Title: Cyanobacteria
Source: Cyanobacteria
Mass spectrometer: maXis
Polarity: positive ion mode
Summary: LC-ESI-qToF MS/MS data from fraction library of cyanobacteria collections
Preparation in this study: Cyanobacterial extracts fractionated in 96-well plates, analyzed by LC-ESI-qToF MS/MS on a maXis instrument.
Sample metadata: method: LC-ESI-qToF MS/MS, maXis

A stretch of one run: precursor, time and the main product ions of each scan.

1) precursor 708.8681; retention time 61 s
mz 495.2630; RelativeIntensity 1000 / mz 663.4510; RelativeIntensity 730 / mz 551.3242; RelativeIntensity 643 / mz 664.4564; RelativeIntensity 347 / mz 607.3859; RelativeIntensity 323
mz 226.9480; RelativeIntensity 306 / mz 552.3293; RelativeIntensity 291 / mz 439.1993; RelativeIntensity 274 / mz 608.3796; RelativeIntensity 227 / mz 288.9128; RelativeIntensity 215
mz 497.2749; RelativeIntensity 195 / mz 496.2698; RelativeIntensity 188 / mz 665.4596; RelativeIntensity 181 / mz 362.9236; RelativeIntensity 164 / mz 707.1351; RelativeIntensity 120
mz 383.1392; RelativeIntensity 100 / mz 705.1320; RelativeIntensity 100 / mz 440.2050; RelativeIntensity 96 / mz 494.8839; RelativeIntensity 96 / mz 622.3959; RelativeIntensity 96
mz 220.9317; RelativeIntensity 95 / mz 550.2983; RelativeIntensity 93 / mz 495.5657; RelativeIntensity 88 / mz 478.8463; RelativeIntensity 83 / mz 401.9507; RelativeIntensity 78
mz 541.7433; RelativeIntensity 78 / mz 498.9136; RelativeIntensity 76 / mz 576.1121; RelativeIntensity 74

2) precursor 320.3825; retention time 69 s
mz 162.9720; RelativeIntensity 1000 / mz 240.9853; RelativeIntensity 353 / mz 180.9833; RelativeIntensity 137 / mz 242.9830; RelativeIntensity 113 / mz 164.9709; RelativeIntensity 79
mz 163.9782; RelativeIntensity 49 / mz 244.9783; RelativeIntensity 47 / mz 208.9451; RelativeIntensity 46 / mz 241.9835; RelativeIntensity 44 / mz 178.9843; RelativeIntensity 43
mz 239.9863; RelativeIntensity 43 / mz 122.9568; RelativeIntensity 41 / mz 148.9604; RelativeIntensity 40 / mz 182.9775; RelativeIntensity 40 / mz 194.9006; RelativeIntensity 40
mz 213.9476; RelativeIntensity 39 / mz 243.1344; RelativeIntensity 39 / mz 258.9951; RelativeIntensity 39 / mz 243.9635; RelativeIntensity 38 / mz 262.0514; RelativeIntensity 37
mz 204.0018; RelativeIntensity 36 / mz 160.1115; RelativeIntensity 35 / mz 181.9826; RelativeIntensity 35 / mz 230.9067; RelativeIntensity 35 / mz 165.9649; RelativeIntensity 33
mz 166.9198; RelativeIntensity 33 / mz 198.9913; RelativeIntensity 33 / mz 163.1665; RelativeIntensity 28

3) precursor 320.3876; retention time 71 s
mz 162.9720; RelativeIntensity 1000 / mz 240.9877; RelativeIntensity 414 / mz 180.9842; RelativeIntensity 200 / mz 163.9668; RelativeIntensity 105 / mz 242.9864; RelativeIntensity 93
mz 259.0016; RelativeIntensity 93 / mz 250.9847; RelativeIntensity 79 / mz 164.9698; RelativeIntensity 72 / mz 147.9860; RelativeIntensity 60 / mz 259.9992; RelativeIntensity 60
mz 198.9899; RelativeIntensity 58 / mz 242.0038; RelativeIntensity 58 / mz 90.9810; RelativeIntensity 56 / mz 160.1345; RelativeIntensity 54 / mz 169.0943; RelativeIntensity 51
mz 134.9772; RelativeIntensity 50 / mz 165.9667; RelativeIntensity 50 / mz 182.0128; RelativeIntensity 49 / mz 243.0853; RelativeIntensity 47 / mz 238.1194; RelativeIntensity 46
mz 166.9227; RelativeIntensity 45 / mz 245.0000; RelativeIntensity 43 / mz 149.9556; RelativeIntensity 42 / mz 208.9484; RelativeIntensity 42 / mz 241.9821; RelativeIntensity 40

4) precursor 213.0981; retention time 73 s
mz 146.0057; RelativeIntensity 1000 / mz 136.9997; RelativeIntensity 768 / mz 97.9926; RelativeIntensity 253 / mz 106.9975; RelativeIntensity 217 / mz 176.0062; RelativeIntensity 195
mz 137.9969; RelativeIntensity 129 / mz 116.0040; RelativeIntensity 123 / mz 116.9687; RelativeIntensity 117 / mz 116.1288; RelativeIntensity 85 / mz 126.0072; RelativeIntensity 82
mz 177.0077; RelativeIntensity 82 / mz 147.0005; RelativeIntensity 78 / mz 136.9120; RelativeIntensity 74 / mz 135.0535; RelativeIntensity 71 / mz 134.9802; RelativeIntensity 69
mz 149.9921; RelativeIntensity 66 / mz 155.0094; RelativeIntensity 65 / mz 90.9828; RelativeIntensity 64 / mz 136.0566; RelativeIntensity 61 / mz 189.0483; RelativeIntensity 61
mz 146.0703; RelativeIntensity 53 / mz 101.0036; RelativeIntensity 52

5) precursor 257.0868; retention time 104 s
mz 178.9456; RelativeIntensity 1000 / mz 196.9560; RelativeIntensity 344 / mz 134.9547; RelativeIntensity 196 / mz 180.9475; RelativeIntensity 159 / mz 210.0571; RelativeIntensity 121
mz 164.9593; RelativeIntensity 119 / mz 180.0344; RelativeIntensity 119 / mz 136.9562; RelativeIntensity 117 / mz 212.9972; RelativeIntensity 117 / mz 255.0602; RelativeIntensity 117
mz 197.9780; RelativeIntensity 113 / mz 204.9780; RelativeIntensity 108 / mz 255.1885; RelativeIntensity 108 / mz 102.9404; RelativeIntensity 104 / mz 161.0977; RelativeIntensity 104
mz 217.1202; RelativeIntensity 104 / mz 252.8542; RelativeIntensity 104 / mz 168.0222; RelativeIntensity 102 / mz 181.0583; RelativeIntensity 102 / mz 150.1529; RelativeIntensity 99
mz 186.9665; RelativeIntensity 95 / mz 218.9543; RelativeIntensity 95 / mz 115.9744; RelativeIntensity 93 / mz 116.9665; RelativeIntensity 93 / mz 176.9459; RelativeIntensity 93
mz 219.2127; RelativeIntensity 93 / mz 132.9610; RelativeIntensity 91 / mz 181.8490; RelativeIntensity 91

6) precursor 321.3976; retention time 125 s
mz 162.9687; RelativeIntensity 1000 / mz 240.9850; RelativeIntensity 333 / mz 226.9900; RelativeIntensity 135 / mz 180.9823; RelativeIntensity 133 / mz 257.0540; RelativeIntensity 117
mz 204.9636; RelativeIntensity 111 / mz 242.0251; RelativeIntensity 99 / mz 135.9334; RelativeIntensity 95 / mz 277.2167; RelativeIntensity 95 / mz 195.1147; RelativeIntensity 93
mz 244.9815; RelativeIntensity 93 / mz 124.9884; RelativeIntensity 89 / mz 241.9924; RelativeIntensity 87 / mz 182.9776; RelativeIntensity 85 / mz 181.9857; RelativeIntensity 83
mz 229.0331; RelativeIntensity 83 / mz 263.0026; RelativeIntensity 83 / mz 142.1197; RelativeIntensity 81 / mz 142.9369; RelativeIntensity 81 / mz 202.8497; RelativeIntensity 81
mz 319.1534; RelativeIntensity 81 / mz 242.9831; RelativeIntensity 77 / mz 243.9823; RelativeIntensity 77 / mz 263.1123; RelativeIntensity 77 / mz 241.0325; RelativeIntensity 73
mz 319.2174; RelativeIntensity 71 / mz 163.9737; RelativeIntensity 50

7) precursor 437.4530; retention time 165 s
mz 375.2163; RelativeIntensity 1000 / mz 435.2334; RelativeIntensity 747 / mz 241.1010; RelativeIntensity 481 / mz 366.0355; RelativeIntensity 419 / mz 359.8794; RelativeIntensity 346
mz 435.3010; RelativeIntensity 333 / mz 162.9786; RelativeIntensity 327 / mz 197.0822; RelativeIntensity 327 / mz 357.1127; RelativeIntensity 315 / mz 297.0771; RelativeIntensity 302
mz 314.7721; RelativeIntensity 302 / mz 371.1506; RelativeIntensity 302 / mz 226.9485; RelativeIntensity 296 / mz 260.2129; RelativeIntensity 296 / mz 376.2214; RelativeIntensity 296
mz 321.2476; RelativeIntensity 290 / mz 205.0324; RelativeIntensity 284 / mz 240.9829; RelativeIntensity 284 / mz 357.9155; RelativeIntensity 284 / mz 429.1154; RelativeIntensity 284
mz 132.9851; RelativeIntensity 278 / mz 360.9106; RelativeIntensity 278 / mz 320.1857; RelativeIntensity 272 / mz 395.0286; RelativeIntensity 272 / mz 180.1307; RelativeIntensity 265
mz 220.9753; RelativeIntensity 265 / mz 263.1161; RelativeIntensity 265 / mz 281.9015; RelativeIntensity 265

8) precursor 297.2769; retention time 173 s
mz 219.0971; RelativeIntensity 1000 / mz 220.1012; RelativeIntensity 312 / mz 237.1058; RelativeIntensity 228 / mz 180.9810; RelativeIntensity 154 / mz 206.7885; RelativeIntensity 116
mz 267.0067; RelativeIntensity 112 / mz 103.0119; RelativeIntensity 110 / mz 256.2419; RelativeIntensity 108 / mz 295.1939; RelativeIntensity 108 / mz 257.9679; RelativeIntensity 106
mz 235.1903; RelativeIntensity 105 / mz 288.9676; RelativeIntensity 105 / mz 101.0157; RelativeIntensity 103 / mz 195.0957; RelativeIntensity 103 / mz 240.9868; RelativeIntensity 103
mz 133.0999; RelativeIntensity 99 / mz 145.0984; RelativeIntensity 99 / mz 165.0388; RelativeIntensity 99 / mz 269.1389; RelativeIntensity 99 / mz 119.0916; RelativeIntensity 97
mz 189.1278; RelativeIntensity 97 / mz 162.0287; RelativeIntensity 95 / mz 244.0699; RelativeIntensity 95 / mz 257.2461; RelativeIntensity 95 / mz 263.7294; RelativeIntensity 95
mz 212.1186; RelativeIntensity 93 / mz 227.1045; RelativeIntensity 93 / mz 235.1232; RelativeIntensity 93

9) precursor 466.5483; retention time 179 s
mz 412.2843; RelativeIntensity 1000 / mz 430.2940; RelativeIntensity 464 / mz 413.2864; RelativeIntensity 314 / mz 337.2513; RelativeIntensity 286 / mz 448.3055; RelativeIntensity 240
mz 431.2965; RelativeIntensity 224 / mz 227.1444; RelativeIntensity 172 / mz 225.1637; RelativeIntensity 139 / mz 199.1442; RelativeIntensity 134 / mz 197.1314; RelativeIntensity 127
mz 211.1429; RelativeIntensity 122 / mz 320.2473; RelativeIntensity 119 / mz 215.1415; RelativeIntensity 118 / mz 432.2933; RelativeIntensity 111 / mz 458.2353; RelativeIntensity 109
mz 319.2385; RelativeIntensity 101 / mz 107.0849; RelativeIntensity 99 / mz 248.0272; RelativeIntensity 98 / mz 157.1015; RelativeIntensity 96 / mz 381.1217; RelativeIntensity 94
mz 422.2061; RelativeIntensity 93 / mz 144.9351; RelativeIntensity 91 / mz 425.1591; RelativeIntensity 91 / mz 241.1678; RelativeIntensity 89 / mz 403.8685; RelativeIntensity 88
mz 159.1134; RelativeIntensity 86 / mz 174.1458; RelativeIntensity 86 / mz 423.2043; RelativeIntensity 84

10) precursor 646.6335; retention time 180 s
mz 628.2990; RelativeIntensity 1000 / mz 630.2954; RelativeIntensity 508 / mz 280.1047; RelativeIntensity 422 / mz 629.3017; RelativeIntensity 383 / mz 224.0437; RelativeIntensity 258
mz 244.1320; RelativeIntensity 255 / mz 184.0947; RelativeIntensity 157 / mz 276.1559; RelativeIntensity 134 / mz 596.2665; RelativeIntensity 126 / mz 631.2951; RelativeIntensity 123
mz 477.2609; RelativeIntensity 114 / mz 359.1829; RelativeIntensity 111 / mz 632.2911; RelativeIntensity 98 / mz 272.1428; RelativeIntensity 97 / mz 357.2025; RelativeIntensity 97
mz 299.1549; RelativeIntensity 88 / mz 245.1333; RelativeIntensity 83 / mz 312.1314; RelativeIntensity 83 / mz 351.1823; RelativeIntensity 80 / mz 459.2546; RelativeIntensity 80
mz 212.0834; RelativeIntensity 79 / mz 169.0786; RelativeIntensity 77 / mz 119.0849; RelativeIntensity 75 / mz 476.1945; RelativeIntensity 75 / mz 164.0736; RelativeIntensity 74
mz 526.1259; RelativeIntensity 74 / mz 179.0612; RelativeIntensity 71 / mz 375.2186; RelativeIntensity 71

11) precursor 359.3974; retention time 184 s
mz 342.0998; RelativeIntensity 1000 / mz 357.2030; RelativeIntensity 399 / mz 357.0346; RelativeIntensity 272 / mz 357.1565; RelativeIntensity 261 / mz 284.1079; RelativeIntensity 217
mz 344.0927; RelativeIntensity 177 / mz 343.1664; RelativeIntensity 168 / mz 128.0727; RelativeIntensity 166 / mz 199.1269; RelativeIntensity 164 / mz 272.1322; RelativeIntensity 164
mz 137.0922; RelativeIntensity 163 / mz 167.0822; RelativeIntensity 161 / mz 115.0550; RelativeIntensity 157 / mz 105.0682; RelativeIntensity 155 / mz 286.1096; RelativeIntensity 155
mz 331.1803; RelativeIntensity 155 / mz 142.0749; RelativeIntensity 148 / mz 299.2011; RelativeIntensity 147 / mz 178.0776; RelativeIntensity 136 / mz 341.2140; RelativeIntensity 136
mz 169.1050; RelativeIntensity 131 / mz 165.0412; RelativeIntensity 124 / mz 173.1286; RelativeIntensity 122 / mz 343.1035; RelativeIntensity 118 / mz 212.9991; RelativeIntensity 113
mz 227.1459; RelativeIntensity 113 / mz 245.1480; RelativeIntensity 111 / mz 312.1298; RelativeIntensity 110

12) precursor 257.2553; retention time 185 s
mz 229.1303; RelativeIntensity 1000 / mz 241.0937; RelativeIntensity 788 / mz 170.1153; RelativeIntensity 665 / mz 186.1116; RelativeIntensity 665 / mz 255.1803; RelativeIntensity 651
mz 230.1380; RelativeIntensity 644 / mz 178.9404; RelativeIntensity 617 / mz 105.0671; RelativeIntensity 562 / mz 196.9570; RelativeIntensity 555 / mz 213.1006; RelativeIntensity 548
mz 167.0824; RelativeIntensity 507 / mz 242.1026; RelativeIntensity 500 / mz 197.1299; RelativeIntensity 493 / mz 214.1110; RelativeIntensity 493 / mz 185.1114; RelativeIntensity 466
mz 217.1995; RelativeIntensity 418 / mz 157.0500; RelativeIntensity 411 / mz 236.9480; RelativeIntensity 404 / mz 164.9313; RelativeIntensity 397 / mz 235.2694; RelativeIntensity 397
mz 134.0657; RelativeIntensity 390 / mz 141.0698; RelativeIntensity 383 / mz 162.0995; RelativeIntensity 377 / mz 180.0719; RelativeIntensity 377 / mz 207.0831; RelativeIntensity 377
mz 187.0537; RelativeIntensity 370 / mz 98.9755; RelativeIntensity 363 / mz 185.0724; RelativeIntensity 363
